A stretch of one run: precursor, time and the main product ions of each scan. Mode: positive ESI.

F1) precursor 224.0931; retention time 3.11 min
|m/z|Relative intensity|
|-----|-----|
|152.0513|8|
|153.0480|5|
|171.0574|4|
|179.0631|100|
|180.0643|11|
|181.0791|10|
|196.0879|6|
|197.0754|7|
|207.0585|42|
|208.0590|5|

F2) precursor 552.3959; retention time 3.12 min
|m/z|Relative intensity|
|-----|-----|
|70.0685|6|
|86.0967|6|
|126.0551|8|
|183.1530|25|
|184.1599|8|
|211.1482|50|
|212.1506|7|
|229.1592|100|
|230.1605|7|
|239.1416|4|
|296.2370|9|
|324.2348|13|
|342.2441|5|
|439.2895|4|

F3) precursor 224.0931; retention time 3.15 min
|m/z|Relative intensity|
|-----|-----|
|128.0542|3|
|152.0515|15|
|154.0571|2|
|170.0615|3|
|171.0579|7|
|178.0314|2|
|179.0626|100|
|180.0657|14|
|181.0753|4|
|197.0741|6|
|207.0592|25|
|208.0538|7|
|209.0647|2|

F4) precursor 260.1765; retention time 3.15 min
|m/z|Relative intensity|
|-----|-----|
|104.0513|15|
|131.0468|22|
|137.0981|28|
|146.0649|17|
|147.0684|16|
|151.0797|14|
|160.0783|27|
|173.0984|18|
|174.0809|26|
|175.0639|100|
|186.0956|48|
|200.1244|19|
|242.1013|17|
|258.1706|20|

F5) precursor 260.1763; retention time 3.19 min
|m/z|Relative intensity|
|-----|-----|
|93.0585|19|
|133.0609|20|
|146.0634|16|
|147.0665|51|
|159.0726|99|
|162.0601|35|
|174.0557|17|
|175.0647|100|
|176.0628|29|
|188.0707|30|
|198.0918|20|
|234.1933|18|
|254.0264|19|
|258.1424|31|

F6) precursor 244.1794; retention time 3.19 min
|m/z|Relative intensity|
|-----|-----|
|147.0720|23|
|154.0839|28|
|159.0731|100|
|172.0852|43|
|184.0850|20|
|186.0620|15|
|196.0696|15|
|199.1248|20|
|212.1756|20|
|222.1404|15|
|228.0789|26|

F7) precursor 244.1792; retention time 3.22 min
|m/z|Relative intensity|
|-----|-----|
|118.0691|27|
|137.1055|16|
|159.0694|100|
|160.0701|24|
|172.0720|30|
|191.0770|36|
|242.1593|24|

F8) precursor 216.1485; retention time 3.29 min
|m/z|Relative intensity|
|-----|-----|
|131.0677|2|
|145.0537|2|
|146.0765|3|
|158.0605|4|
|159.0703|100|
|160.0739|6|
|172.0833|10|
|173.0790|6|
|203.0655|2|

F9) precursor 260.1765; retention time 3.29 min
|m/z|Relative intensity|
|-----|-----|
|130.0708|11|
|146.0589|24|
|147.0725|27|
|148.0785|12|
|157.0844|11|
|159.0717|46|
|162.0556|12|
|172.0768|17|
|175.0688|100|
|186.0446|10|
|187.0631|11|
|188.0704|35|
|227.1557|15|
|258.1877|23|

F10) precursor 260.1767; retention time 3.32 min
|m/z|Relative intensity|
|-----|-----|
|130.0636|7|
|146.0594|6|
|147.0709|10|
|158.0613|6|
|159.0688|22|
|162.0556|15|
|172.0728|8|
|174.0893|8|
|175.0640|100|
|186.0983|7|
|188.0730|11|
|189.0779|9|
|240.0527|7|
|258.1432|7|

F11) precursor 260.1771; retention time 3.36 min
|m/z|Relative intensity|
|-----|-----|
|95.0860|10|
|147.0719|12|
|148.0744|8|
|159.0665|41|
|172.0792|16|
|173.0731|10|
|174.0481|10|
|174.9584|10|
|175.0666|100|
|176.0683|16|
|186.0527|11|
|188.0691|16|
|232.1784|10|
|258.1519|19|

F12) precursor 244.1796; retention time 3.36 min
|m/z|Relative intensity|
|-----|-----|
|146.0611|8|
|158.0604|9|
|159.0702|100|
|168.0868|9|
|172.0801|27|
|173.0815|11|
|175.0576|9|
|184.0797|13|
|188.0756|20|
|192.0385|10|
|198.0917|16|
|200.0702|9|
|207.9905|14|

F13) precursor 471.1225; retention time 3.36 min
|m/z|Relative intensity|
|-----|-----|
|112.0465|6|
|225.0727|12|
|230.1627|8|
|244.1681|14|
|247.0507|100|
|248.0558|10|
|248.1287|6|
|265.0642|7|
|274.1480|7|
|288.0823|5|
|326.9829|6|
|327.1097|6|
|355.1451|5|
|372.0621|7|

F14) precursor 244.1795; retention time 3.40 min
|m/z|Relative intensity|
|-----|-----|
|120.0512|10|
|130.0672|13|
|156.0874|13|
|159.0713|100|
|160.0756|31|
|168.0786|12|
|172.0725|34|
|177.0535|11|
|184.0849|19|
|186.0880|18|
|188.1281|15|
|213.1049|12|
|216.0833|13|
|242.1482|12|

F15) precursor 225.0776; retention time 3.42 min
|m/z|Relative intensity|
|-----|-----|
|152.0514|10|
|153.0489|4|
|170.0612|3|
|171.0607|4|
|179.0634|100|
|180.0649|15|
|197.0730|7|
|198.0732|2|
|207.0584|31|
|208.0597|6|

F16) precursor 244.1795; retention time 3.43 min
|m/z|Relative intensity|
|-----|-----|
|130.0634|6|
|147.0717|7|
|158.0622|8|
|159.0705|100|
|160.0638|10|
|172.0776|27|
|175.0659|8|
|182.0839|5|
|184.0782|21|
|185.0892|5|
|186.0878|6|
|197.0880|5|
|198.0735|8|
|242.1572|5|

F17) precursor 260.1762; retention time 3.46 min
|m/z|Relative intensity|
|-----|-----|
|131.0613|12|
|146.0646|18|
|147.0711|20|
|158.0685|29|
|159.0700|36|
|160.0756|19|
|174.0606|12|
|175.0631|100|
|176.0674|30|
|186.0594|27|
|187.1008|13|
|188.0739|23|
|200.0872|14|
|220.1215|13|

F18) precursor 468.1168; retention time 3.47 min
|m/z|Relative intensity|
|-----|-----|
|159.0680|10|
|168.0994|9|
|185.0895|7|
|207.0592|7|
|241.1005|7|
|244.1741|10|
|247.0520|100|
|248.0580|12|
|253.0508|17|
|254.0467|8|
|260.8989|8|
|262.0532|9|
|336.2451|8|
|337.2472|7|

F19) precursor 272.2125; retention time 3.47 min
|m/z|Relative intensity|
|-----|-----|
|159.0708|34|
|160.0782|28|
|163.1084|12|
|168.0869|14|
|171.8260|17|
|172.0800|27|
|184.0813|25|
|185.0887|53|
|186.0923|29|
|207.0540|17|
|214.1203|15|
|223.1104|17|
|257.2160|17|
|270.1832|100|

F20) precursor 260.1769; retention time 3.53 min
|m/z|Relative intensity|
|-----|-----|
|104.0513|3|
|146.0593|21|
|147.0678|9|
|148.0840|4|
|159.0693|21|
|168.0623|4|
|172.0769|4|
|175.0654|100|
|176.0659|16|
|186.0844|5|
|188.0757|16|
|189.0773|5|
|197.0706|5|
|258.1844|4|

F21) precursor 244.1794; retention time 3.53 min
|m/z|Relative intensity|
|-----|-----|
|111.0772|12|
|147.0798|10|
|159.0701|100|
|160.0738|19|
|171.0667|13|
|172.0817|16|
|173.0858|9|
|175.0620|25|
|182.1015|10|
|184.0769|30|
|186.0969|9|
|202.0859|22|
|207.2285|12|
|242.1484|20|

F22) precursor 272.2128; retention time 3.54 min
|m/z|Relative intensity|
|-----|-----|
|159.0710|65|
|161.0718|18|
|168.0788|31|
|170.0595|18|
|172.0736|52|
|174.0053|18|
|175.0509|15|
|184.0790|100|
|185.0758|24|
|186.0930|18|
|187.0894|18|
|189.0737|21|
|256.1673|26|
|270.1833|92|

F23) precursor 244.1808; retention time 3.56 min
|m/z|Relative intensity|
|-----|-----|
|132.0851|8|
|159.0704|100|
|160.0805|7|
|163.1575|6|
|172.0783|43|
|173.0853|6|
|174.0643|9|
|180.1801|6|
|183.0573|6|
|184.0767|30|
|197.0529|8|
|198.0941|14|
|200.1157|9|
|242.1593|18|

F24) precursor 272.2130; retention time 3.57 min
|m/z|Relative intensity|
|-----|-----|
|146.0614|14|
|158.0607|12|
|159.0721|63|
|172.0771|60|
|173.0903|11|
|183.9729|14|
|184.0783|80|
|185.0792|17|
|186.0904|11|
|202.0861|12|
|204.1846|14|
|213.1239|16|
|229.1394|12|
|270.1877|100|

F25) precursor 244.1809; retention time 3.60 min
|m/z|Relative intensity|
|-----|-----|
|117.0534|4|
|120.0863|5|
|145.0539|17|
|156.0717|4|
|159.0706|100|
|160.0724|12|
|168.0871|4|
|172.0775|49|
|173.0853|7|
|175.0693|7|
|184.0769|21|
|198.0897|4|
|199.0890|3|
|242.1623|14|

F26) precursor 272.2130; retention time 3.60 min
|m/z|Relative intensity|
|-----|-----|
|122.0077|9|
|159.0722|100|
|168.0825|10|
|172.0807|42|
|173.0838|12|
|174.0683|11|
|179.0525|12|
|184.0792|94|
|185.0839|23|
|186.0883|28|
|198.0862|18|
|200.1066|9|
|203.1111|8|
|270.1900|82|

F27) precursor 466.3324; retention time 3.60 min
|m/z|Relative intensity|
|-----|-----|
|171.1149|17|
|199.1524|20|
|209.1353|35|
|213.1661|31|
|227.1503|29|
|241.2005|20|
|293.2335|18|
|295.2500|43|
|309.2606|18|
|319.2407|48|
|320.2464|16|
|337.2543|100|
|412.2840|65|
|413.2813|19|

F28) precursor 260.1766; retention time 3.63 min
|m/z|Relative intensity|
|-----|-----|
|130.0627|3|
|144.0501|4|
|146.0619|11|
|147.0690|16|
|159.0727|11|
|160.0703|5|
|162.0562|7|
|172.0851|4|
|175.0648|100|
|176.0704|13|
|184.0734|4|
|186.0833|6|
|188.0748|22|
|214.1173|3|

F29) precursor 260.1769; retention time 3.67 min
|m/z|Relative intensity|
|-----|-----|
|146.0662|11|
|147.0695|25|
|148.0710|7|
|159.0694|23|
|162.0580|20|
|172.0783|10|
|174.0600|9|
|175.0649|100|
|176.0674|17|
|186.0914|21|
|188.0723|31|
|189.0771|10|
|198.0906|11|
|258.1825|12|

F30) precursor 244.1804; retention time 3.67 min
|m/z|Relative intensity|
|-----|-----|
|118.0694|3|
|120.0444|5|
|130.0638|4|
|146.0629|6|
|154.0716|3|
|158.0607|12|
|159.0714|100|
|160.0739|12|
|172.0793|20|
|173.0825|4|
|184.0755|13|
|186.0971|10|
|200.1067|3|
|242.1572|11|

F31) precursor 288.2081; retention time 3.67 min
|m/z|Relative intensity|
|-----|-----|
|159.0720|79|
|172.0802|35|
|175.0668|15|
|184.0821|16|
|185.0867|16|
|186.1145|17|
|198.0964|11|
|199.0995|26|
|205.0690|11|
|214.0834|11|
|247.1258|12|
|270.1884|100|
|271.1890|15|
|286.1843|22|

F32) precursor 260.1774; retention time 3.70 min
|m/z|Relative intensity|
|-----|-----|
|130.0677|4|
|146.0636|10|
|147.0698|20|
|159.0701|49|
|162.0576|8|
|172.0769|23|
|173.0801|4|
|175.0654|100|
|176.0695|22|
|184.0762|4|
|186.0867|15|
|188.0751|21|
|198.0944|5|
|258.1609|11|

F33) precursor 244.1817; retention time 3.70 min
|m/z|Relative intensity|
|-----|-----|
|91.0527|3|
|130.0635|6|
|131.0759|3|
|159.0706|100|
|160.0733|16|
|161.0715|4|
|172.0779|60|
|173.0842|10|
|175.0683|5|
|184.0783|10|
|185.0807|9|
|186.0885|9|
|188.0461|3|
|242.1577|9|

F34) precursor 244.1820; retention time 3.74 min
|m/z|Relative intensity|
|-----|-----|
|130.0689|6|
|145.0534|3|
|146.0608|3|
|159.0707|100|
|160.0762|11|
|171.9913|3|
|172.0787|26|
|173.0825|9|
|184.0780|14|
|185.0834|6|
|186.0848|4|
|200.1148|3|
|242.1559|6|

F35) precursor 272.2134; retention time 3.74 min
|m/z|Relative intensity|
|-----|-----|
|130.0633|5|
|158.0601|6|
|159.0717|100|
|160.0774|6|
|172.0793|34|
|173.0867|7|
|175.0679|8|
|184.0802|40|
|185.0829|22|
|186.0939|16|
|187.0975|5|
|193.1438|5|
|200.0963|4|
|270.1892|52|

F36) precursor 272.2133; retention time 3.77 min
|m/z|Relative intensity|
|-----|-----|
|159.0689|100|
|160.0754|24|
|161.0758|8|
|168.0822|13|
|172.0776|50|
|173.0848|6|
|175.0645|6|
|183.0711|10|
|184.0770|50|
|185.0855|34|
|186.0879|21|
|198.0284|8|
|198.0959|11|
|270.1875|97|

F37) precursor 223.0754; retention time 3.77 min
|m/z|Relative intensity|
|-----|-----|
|137.0753|48|
|152.0523|59|
|165.0101|34|
|179.0543|73|
|191.0032|100|
|191.9973|18|
|203.8832|34|
|207.0376|89|
|208.0302|38|
|209.0157|87|
|210.0265|42|

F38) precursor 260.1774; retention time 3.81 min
|m/z|Relative intensity|
|-----|-----|
|130.0670|6|
|146.0625|12|
|147.0712|31|
|158.0639|9|
|159.0706|66|
|162.0560|10|
|172.0792|17|
|173.0842|6|
|175.0657|100|
|176.0682|20|
|186.0915|29|
|188.0716|20|
|189.0821|8|
|200.0964|9|

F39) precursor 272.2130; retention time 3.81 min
|m/z|Relative intensity|
|-----|-----|
|130.0635|10|
|158.0586|8|
|159.0683|60|
|160.0700|10|
|168.0852|14|
|172.0764|44|
|173.0829|9|
|174.0921|6|
|175.0645|5|
|184.0781|45|
|185.0824|34|
|186.0910|11|
|198.0938|16|
|270.1869|100|

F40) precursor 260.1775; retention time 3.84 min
|m/z|Relative intensity|
|-----|-----|
|120.0483|4|
|130.0666|4|
|146.0615|15|
|147.0709|21|
|159.0700|42|
|162.0567|12|
|172.0765|16|
|174.0574|4|
|175.0660|100|
|176.0667|10|
|186.0925|18|
|188.0723|21|
|189.0786|7|
|198.0930|5|

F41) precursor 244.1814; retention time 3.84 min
|m/z|Relative intensity|
|-----|-----|
|130.0636|4|
|145.0524|3|
|158.0636|5|
|159.0709|100|
|160.0729|10|
|172.0772|35|
|173.0830|4|
|175.0661|7|
|184.0765|8|
|185.0859|7|
|186.0618|4|
|198.0890|3|
|199.0977|4|
|242.1538|12|

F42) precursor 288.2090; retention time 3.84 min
|m/z|Relative intensity|
|-----|-----|
|159.0709|46|
|160.0738|10|
|172.0815|10|
|173.0837|8|
|175.0661|7|
|184.0745|7|
|185.0822|8|
|186.0907|5|
|188.0733|7|
|240.1436|5|
|270.1865|100|
|271.1899|19|
|272.1887|5|
|286.1786|12|

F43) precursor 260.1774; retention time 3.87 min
|m/z|Relative intensity|
|-----|-----|
|146.0623|16|
|147.0686|16|
|158.0627|16|
|159.0703|36|
|162.0588|10|
|163.0601|5|
|172.0786|15|
|175.0654|100|
|176.0700|15|
|184.0781|9|
|186.0902|14|
|188.0734|19|
|189.0832|9|
|198.0950|7|

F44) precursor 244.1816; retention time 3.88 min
|m/z|Relative intensity|
|-----|-----|
|145.0579|2|
|146.0573|2|
|158.0624|8|
|159.0714|100|
|160.0726|10|
|168.0834|4|
|172.0767|30|
|173.0842|9|
|174.0884|4|
|175.0656|13|
|184.0793|15|
|185.0855|6|
|186.0702|4|
|242.1532|10|

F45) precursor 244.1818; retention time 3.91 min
|m/z|Relative intensity|
|-----|-----|
|130.0670|3|
|158.0582|3|
|159.0710|100|
|160.0757|9|
|168.0825|7|
|172.0779|41|
|173.0827|7|
|184.0776|45|
|185.0845|14|
|186.0898|8|
|198.0930|6|
|242.1550|25|

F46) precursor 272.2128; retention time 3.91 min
|m/z|Relative intensity|
|-----|-----|
|130.0649|8|
|146.0623|7|
|159.0691|99|
|160.0747|8|
|168.0867|13|
|169.0881|5|
|172.0770|39|
|173.0827|10|
|175.0640|20|
|184.0754|68|
|185.0830|54|
|186.0892|17|
|198.0962|8|
|270.1880|100|

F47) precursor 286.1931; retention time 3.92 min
|m/z|Relative intensity|
|-----|-----|
|143.0951|25|
|159.0700|100|
|160.0699|43|
|162.0608|27|
|172.0785|38|
|173.0833|42|
|174.0554|40|
|175.0629|60|
|183.0657|46|
|184.0794|45|
|188.0722|25|
|198.0984|40|
|200.0831|30|
|284.1929|38|

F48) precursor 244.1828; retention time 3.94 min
|m/z|Relative intensity|
|-----|-----|
|130.0685|3|
|158.0624|4|
|159.0714|100|
|160.0740|10|
|172.0783|32|
|173.0822|8|

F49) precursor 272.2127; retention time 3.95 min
|m/z|Relative intensity|
|-----|-----|
|159.0703|88|
|160.0747|13|
|162.0518|6|
|168.0821|6|
|172.0787|22|
|173.0823|11|
|175.0660|10|
|184.0791|49|
|185.0871|23|
|186.0797|10|
|199.0948|7|
|202.0832|4|
|214.1295|5|
|270.1856|100|

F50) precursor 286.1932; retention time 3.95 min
|m/z|Relative intensity|
|-----|-----|
|130.0708|21|
|146.0613|36|
|159.0723|50|
|162.0599|25|
|172.0767|26|
|175.0644|100|
|184.0816|31|
|185.0863|21|
|186.0652|55|
|188.0756|29|
|189.0734|21|
|198.0984|47|
|201.0811|22|
|209.0857|21|

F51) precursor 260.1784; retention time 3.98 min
|m/z|Relative intensity|
|-----|-----|
|146.0640|7|
|147.0699|21|
|148.0732|2|
|158.0624|3|
|159.0707|20|
|160.0739|3|
|162.0588|7|
|172.0770|9|
|175.0655|100|
|176.0696|11|
|186.0912|7|
|188.0725|14|
|189.0818|5|
|258.1814|5|

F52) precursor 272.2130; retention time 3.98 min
|m/z|Relative intensity|
|-----|-----|
|146.0689|7|
|159.0701|100|
|160.0745|10|
|168.0836|7|
|172.0785|46|
|173.0834|14|
|176.0628|6|
|184.0791|70|
|185.0866|46|
|186.0918|7|
|198.0939|13|
|199.1038|6|
|200.1044|10|
|270.1878|94|

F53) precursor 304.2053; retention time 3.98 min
|m/z|Relative intensity|
|-----|-----|
|132.0410|7|
|146.0612|9|
|158.0606|9|
|159.0691|29|
|163.0760|7|
|175.0600|7|
|176.0713|7|
|185.0809|7|
|188.0671|13|
|198.0973|13|
|200.1076|8|
|212.1107|9|
|286.1825|100|
|287.1826|9|

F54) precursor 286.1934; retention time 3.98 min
|m/z|Relative intensity|
|-----|-----|
|104.0578|25|
|146.0612|45|
|158.0606|36|
|159.0709|79|
|162.0588|71|
|173.0817|42|
|174.0642|26|
|175.0625|100|
|183.0729|42|
|186.0611|77|
|196.0786|46|
|198.0957|72|
|212.1055|40|
|213.1144|22|

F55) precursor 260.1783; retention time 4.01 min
|m/z|Relative intensity|
|-----|-----|
|146.0620|10|
|147.0696|19|
|158.0618|10|
|159.0704|89|
|160.0729|10|
|162.0576|19|
|172.0785|20|
|173.0824|5|
|175.0655|100|
|176.0700|15|
|186.0931|23|
|187.0941|5|
|188.0724|14|
|258.1811|5|

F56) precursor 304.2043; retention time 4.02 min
|m/z|Relative intensity|
|-----|-----|
|130.0636|11|
|141.1274|12|
|158.0669|13|
|159.0798|13|
|162.0519|10|
|174.0603|15|
|175.0635|62|
|189.0736|14|
|200.0753|22|
|244.1485|9|
|284.2022|11|
|286.1848|100|
|287.1853|21|
|288.1907|10|

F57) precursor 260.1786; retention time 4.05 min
|m/z|Relative intensity|
|-----|-----|
|130.0684|2|
|146.0618|12|
|147.0707|21|
|158.0624|7|
|159.0711|35|
|160.0743|3|
|162.0568|8|
|172.0769|11|
|175.0657|100|
|176.0702|13|
|186.0910|15|
|188.0722|14|
|189.0765|4|
|258.1823|9|

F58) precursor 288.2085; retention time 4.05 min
|m/z|Relative intensity|
|-----|-----|
|147.0657|26|
|159.0708|48|
|160.0729|15|
|162.0541|17|
|172.0798|22|
|174.0554|12|
|175.0691|41|
|176.0691|14|
|184.0754|35|
|186.0621|17|
|188.0693|20|
|198.0915|33|
|202.0947|17|
|286.1819|100|

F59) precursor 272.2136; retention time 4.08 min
|m/z|Relative intensity|
|-----|-----|
|130.0688|5|
|158.0604|9|
|159.0703|100|
|160.0792|11|
|168.0862|8|
|172.0778|52|
|173.0859|9|
|175.0648|8|
|184.0784|76|
|185.0850|30|
|186.0932|16|
|188.0741|5|
|198.0946|9|
|270.1897|88|

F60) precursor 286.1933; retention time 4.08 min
|m/z|Relative intensity|
|-----|-----|
|146.0612|25|
|156.0795|15|
|159.0695|45|
|162.0601|15|
|172.0773|20|
|174.0589|30|
|175.0658|100|
|184.0778|41|
|186.0595|55|
|188.0724|18|
|189.0845|14|
|198.0962|42|
|200.0765|16|
|284.1969|14|

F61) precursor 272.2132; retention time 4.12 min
|m/z|Relative intensity|
|-----|-----|
|158.0615|5|
|159.0702|100|
|160.0726|12|
|162.0600|5|
|168.0848|7|
|172.0781|61|
|173.0856|14|
|175.0670|13|
|184.0780|69|
|185.0851|26|
|186.0920|13|
|188.0758|4|
|198.0925|7|
|270.1874|87|

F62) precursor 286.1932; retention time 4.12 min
|m/z|Relative intensity|
|-----|-----|
|146.0630|31|
|159.0740|100|
|162.0585|56|
|172.0707|31|
|175.0667|72|
|183.0687|29|
|184.0784|97|
|186.0570|32|
|188.0706|52|
|198.0916|60|
|199.1005|22|
|202.0857|42|
|270.1839|25|
|284.2106|58|

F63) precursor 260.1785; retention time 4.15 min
|m/z|Relative intensity|
|-----|-----|
|130.0658|3|
|146.0628|13|
|147.0698|20|
|159.0690|3|
|172.0785|2|
|175.0655|100|
|176.0691|13|
|186.0585|4|
|188.0724|15|
|189.0773|5|
|258.1819|7|

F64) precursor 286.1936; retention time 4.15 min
|m/z|Relative intensity|
|-----|-----|
|158.0621|29|
|159.0686|65|
|160.0732|15|
|162.0550|18|
|172.0810|19|
|175.0623|51|
|183.0639|21|
|184.0748|30|
|186.0560|100|
|188.0714|24|
|198.0930|52|
|199.1001|16|
|201.0810|11|
|284.2067|19|

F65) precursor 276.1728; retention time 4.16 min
|m/z|Relative intensity|
|-----|-----|
|147.0718|6|
|159.0676|11|
|165.1496|5|
|172.0747|8|
|173.0861|5|
|174.0504|6|
|175.0642|55|
|176.0664|11|
|186.0940|7|
|188.0711|5|
|202.0924|10|
|230.1795|5|
|273.2100|6|
|274.1821|100|

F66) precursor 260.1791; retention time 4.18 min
|m/z|Relative intensity|
|-----|-----|
|146.0634|11|
|147.0707|21|
|175.0668|100|
|176.0692|11|
|188.0736|17|
|189.0795|4|
|258.1832|3|

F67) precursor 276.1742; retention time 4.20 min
|m/z|Relative intensity|
|-----|-----|
|132.0514|5|
|158.0605|6|
|159.0694|12|
|160.0695|13|
|161.0770|7|
|175.0662|49|
|176.0797|6|
|187.0851|9|
|188.0720|14|
|189.0736|6|
|202.0896|6|
|256.1668|4|
|273.2053|16|
|274.1836|100|

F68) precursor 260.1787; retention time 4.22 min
|m/z|Relative intensity|
|-----|-----|
|146.0625|11|
|147.0699|17|
|159.0691|4|
|172.0778|3|
|174.0587|2|
|175.0658|100|
|176.0695|11|
|186.0565|3|
|188.0721|13|
|189.0783|5|
|258.1823|6|

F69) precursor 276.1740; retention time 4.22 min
|m/z|Relative intensity|
|-----|-----|
|146.0654|5|
|147.0704|7|
|159.0688|7|
|160.0721|8|
|162.0567|4|
|173.0731|5|
|175.0639|58|
|176.0668|8|
|177.0682|9|
|188.0733|15|
|202.0845|4|
|220.2254|4|
|273.2091|13|
|274.1851|100|

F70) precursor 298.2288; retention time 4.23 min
|m/z|Relative intensity|
|-----|-----|
|159.0702|100|
|160.0781|24|
|172.0772|29|
|173.0804|14|
|175.0660|12|
|183.0658|13|
|185.0894|12|
|199.0970|13|
|210.1008|11|
|216.1301|13|
|240.1216|12|
|243.0739|14|
|259.1720|10|
|296.2219|16|

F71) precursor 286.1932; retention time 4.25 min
|m/z|Relative intensity|
|-----|-----|
|146.0613|22|
|159.0685|66|
|160.0751|21|
|172.0784|42|
|175.0671|36|
|184.0772|97|
|185.0818|19|
|186.0608|41|
|188.0722|23|
|198.0933|100|
|199.0988|21|
|202.0880|24|
|212.1092|27|
|284.2030|22|

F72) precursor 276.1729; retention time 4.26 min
|m/z|Relative intensity|
|-----|-----|
|146.0576|6|
|147.0715|14|
|159.0726|9|
|160.0750|3|
|162.0567|4|
|173.0816|4|
|175.0627|50|
|176.0692|11|
|188.0724|12|
|189.0798|5|
|202.0881|8|
|203.0983|3|
|273.2102|18|
|274.1845|100|

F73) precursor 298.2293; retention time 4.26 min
|m/z|Relative intensity|
|-----|-----|
|152.1393|29|
|158.0699|23|
|159.0732|100|
|161.0880|25|
|167.0723|20|
|172.0794|100|
|173.0818|25|
|174.0535|25|
|185.0811|38|
|188.0760|19|
|198.0986|41|
|226.1293|27|
|243.0943|27|
|296.2079|30|

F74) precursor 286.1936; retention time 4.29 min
|m/z|Relative intensity|
|-----|-----|
|158.0645|30|
|159.0706|94|
|160.0750|15|
|172.0772|52|
|174.0597|15|
|175.0654|30|
|183.0716|16|
|184.0786|67|
|186.0675|31|
|188.0753|19|
|198.0950|100|
|199.0989|17|
|212.1060|14|
|284.2020|23|

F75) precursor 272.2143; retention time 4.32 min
|m/z|Relative intensity|
|-----|-----|
|158.0620|4|
|159.0710|100|
|160.0748|10|
|168.0825|6|
|172.0779|48|
|173.0826|11|
|175.0665|4|
|184.0789|72|
|185.0847|33|
|186.0904|12|
|188.0734|2|
|198.0939|9|
|199.0992|3|
|270.1882|81|

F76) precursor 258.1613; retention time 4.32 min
|m/z|Relative intensity|
|-----|-----|
|118.0686|4|
|146.0634|25|
|147.0683|17|
|159.0700|3|
|174.0551|13|
|175.0646|88|
|176.0689|7|
|186.0573|100|
|187.0579|17|
|188.0704|21|
|189.0791|9|
|200.0731|15|
|201.0802|6|
|202.0895|9|

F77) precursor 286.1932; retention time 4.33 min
|m/z|Relative intensity|
|-----|-----|
|147.0690|12|
|158.0630|13|
|159.0697|100|
|162.0581|24|
|172.0749|23|
|174.0591|13|
|175.0653|25|
|183.0700|15|
|184.0773|45|
|186.0812|28|
|188.0728|16|
|198.0964|30|
|212.1147|15|
|284.2032|31|

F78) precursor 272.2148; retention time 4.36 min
|m/z|Relative intensity|
|-----|-----|
|158.0632|4|
|159.0717|100|
|160.0745|11|
|168.0833|5|
|172.0795|44|
|173.0842|11|
|175.0673|3|
|184.0794|65|
|185.0854|29|
|186.0919|12|
|198.0941|7|
|199.0978|2|
|270.1897|73|

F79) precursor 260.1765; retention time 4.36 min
|m/z|Relative intensity|
|-----|-----|
|118.0694|2|
|146.0623|18|
|147.0684|9|
|175.0656|100|
|176.0700|14|
|177.0708|3|
|186.0582|32|
|187.0591|6|
|188.0728|23|
|189.0746|6|
|200.0730|3|
|201.0816|4|
|202.0907|3|
|258.1510|30|

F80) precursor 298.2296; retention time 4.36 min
|m/z|Relative intensity|
|-----|-----|
|117.0742|10|
|123.0095|12|
|159.0696|100|
|160.0705|10|
|172.0784|46|
|173.0835|33|
|183.0663|12|
|184.0794|29|
|185.0898|11|
|197.0812|13|
|199.1071|19|
|200.1157|14|
|212.1141|13|
|296.2065|29|

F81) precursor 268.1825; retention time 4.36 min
|m/z|Relative intensity|
|-----|-----|
|158.0610|2|
|159.0704|34|
|160.0781|3|
|168.0836|10|
|172.0787|21|
|173.0911|2|
|184.0790|100|
|185.0864|47|
|186.0930|10|
|198.0929|9|
|210.0920|3|

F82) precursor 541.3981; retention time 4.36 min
|m/z|Relative intensity|
|-----|-----|
|159.0847|2|
|268.1780|4|
|270.1896|100|
|271.1939|15|
|272.2043|88|
|273.2072|12|
|395.2819|2|
|410.8286|3|

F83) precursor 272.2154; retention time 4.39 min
|m/z|Relative intensity|
|-----|-----|
|158.0621|3|
|159.0718|100|
|160.0748|10|
|168.0838|5|
|172.0788|49|
|173.0830|11|
|175.0673|3|
|184.0796|49|
|185.0849|22|
|186.0924|10|
|198.0946|4|
|199.0990|2|
|270.1890|56|

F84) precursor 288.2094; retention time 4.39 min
|m/z|Relative intensity|
|-----|-----|
|146.0634|12|
|147.0682|12|
|158.0632|23|
|159.0700|100|
|160.0716|24|
|162.0579|36|
|172.0791|34|
|174.0566|10|
|175.0659|55|
|184.0775|30|
|186.0826|29|
|198.0933|30|
|270.1878|8|
|286.1825|88|

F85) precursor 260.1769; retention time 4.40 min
|m/z|Relative intensity|
|-----|-----|
|104.0577|3|
|130.0653|6|
|146.0604|12|
|147.0714|19|
|174.0555|6|
|175.0652|100|
|176.0681|9|
|177.0620|3|
|186.0558|34|
|188.0714|13|
|189.0822|9|
|200.0734|5|
|216.9274|3|
|258.1513|11|

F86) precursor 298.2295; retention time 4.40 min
|m/z|Relative intensity|
|-----|-----|
|145.0460|9|
|158.0619|13|
|159.0704|100|
|160.0766|28|
|172.0773|47|
|173.0816|9|
|175.0576|9|
|183.0659|8|
|185.0836|12|
|186.0930|10|
|196.1141|12|
|198.0880|9|
|208.0365|9|
|296.2060|12|

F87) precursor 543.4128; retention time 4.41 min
|m/z|Relative intensity|
|-----|-----|
|270.1879|49|
|271.1899|15|
|272.2027|100|
|273.2078|16|
|274.1967|3|
|288.1988|2|
|371.7057|2|

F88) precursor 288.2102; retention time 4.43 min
|m/z|Relative intensity|
|-----|-----|
|158.0628|29|
|159.0708|92|
|160.0730|12|
|162.0577|20|
|172.0786|37|
|175.0654|37|
|176.0704|13|
|183.0709|16|
|184.0762|45|
|185.0840|17|
|186.0703|15|
|198.0933|55|
|199.0979|12|
|286.1830|100|

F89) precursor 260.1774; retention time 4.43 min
|m/z|Relative intensity|
|-----|-----|
|146.0635|19|
|147.0679|15|
|174.0620|4|
|175.0649|100|
|176.0710|15|
|186.0559|25|
|187.0688|7|
|188.0777|22|
|189.0702|9|
|192.0653|4|
|198.9181|3|
|200.0731|4|
|214.0925|3|
|258.1554|9|

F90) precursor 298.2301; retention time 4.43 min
|m/z|Relative intensity|
|-----|-----|
|91.0589|8|
|137.1429|9|
|145.0567|13|
|158.0656|8|
|159.0694|100|
|160.0789|21|
|172.0771|81|
|173.0890|19|
|174.0787|8|
|184.0828|14|
|213.1082|10|
|214.1299|8|
|228.1369|9|
|296.2011|26|

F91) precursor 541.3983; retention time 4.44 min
|m/z|Relative intensity|
|-----|-----|
|159.0732|5|
|185.0897|3|
|270.1864|100|
|271.1891|17|
|272.2032|71|
|273.2067|12|
|288.1909|2|
|326.8911|3|

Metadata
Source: Pseudomonas aeruginosa
Acquired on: microTOF LC
Extract: ethyl acetate/methanol
Strain: PA14
Genotype: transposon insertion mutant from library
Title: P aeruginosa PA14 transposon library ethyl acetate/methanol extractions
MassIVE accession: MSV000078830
